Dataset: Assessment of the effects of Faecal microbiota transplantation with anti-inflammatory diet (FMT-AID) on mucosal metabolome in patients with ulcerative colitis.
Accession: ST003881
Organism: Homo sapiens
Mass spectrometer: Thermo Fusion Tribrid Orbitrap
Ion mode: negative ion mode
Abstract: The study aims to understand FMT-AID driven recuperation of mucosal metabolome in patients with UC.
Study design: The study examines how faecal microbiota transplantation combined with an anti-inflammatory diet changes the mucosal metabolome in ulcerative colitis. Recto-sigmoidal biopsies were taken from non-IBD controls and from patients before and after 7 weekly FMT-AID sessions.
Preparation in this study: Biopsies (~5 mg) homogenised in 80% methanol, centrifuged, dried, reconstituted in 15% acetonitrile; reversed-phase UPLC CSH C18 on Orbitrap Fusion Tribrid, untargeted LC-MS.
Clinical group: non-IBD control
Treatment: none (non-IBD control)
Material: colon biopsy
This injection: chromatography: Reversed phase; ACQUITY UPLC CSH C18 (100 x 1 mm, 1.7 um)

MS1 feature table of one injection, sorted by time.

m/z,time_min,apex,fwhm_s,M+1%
176.9521,7.03,8.8e3,133,-
153.0556,7.03,8.5e3,67,-
363.1200,7.06,8.2e4,9,-
91.0132,7.06,4.5e4,9,-
112.9990,7.06,2.6e4,11,-
218.9824,7.06,2.5e4,238,-
159.9792,7.06,1.1e4,171,-
270.9710,7.06,7.9e3,18,-
162.0488,7.06,7.9e3,107,-
138.9874,7.06,6.7e3,18,-
150.9827,7.06,6.5e3,16,-
203.0925,7.09,3.2e4,21,-
256.0287,7.09,1.3e4,119,-
616.2774,7.09,1.2e4,7,-
242.1763,7.09,9.7e3,169,-
95.0249,7.09,7.2e3,18,-
227.8945,7.09,6.9e3,18,-
615.3475,7.12,8.5e4,7,24
209.0668,7.12,3.5e4,112,-
233.0068,7.12,1.9e4,25,-
151.0528,7.12,1.5e4,53,-
288.9367,7.12,9.4e3,32,-
89.0152,7.15,1.4e4,14,-
306.9377,7.15,1.4e4,126,-
408.1416,7.15,8.7e3,9,-
175.0975,7.15,8.3e3,7,-
209.0456,7.15,8.2e3,14,-
314.0235,7.15,8.1e3,28,-
112.0039,7.15,7.3e3,59,-
84.9905,7.15,6.4e3,32,-
163.0611,7.15,6.1e3,14,-
421.1368,7.18,4.9e4,7,-
226.0697,7.18,4.6e4,9,-
375.1312,7.18,2.5e4,5,-
243.0598,7.18,1.8e4,7,-
176.0717,7.18,1.3e4,7,-
85.0293,7.18,7.0e3,41,-
184.9504,7.18,5.9e3,12,-
257.1033,7.21,1.5e4,9,-
131.0540,7.21,9.2e3,14,-
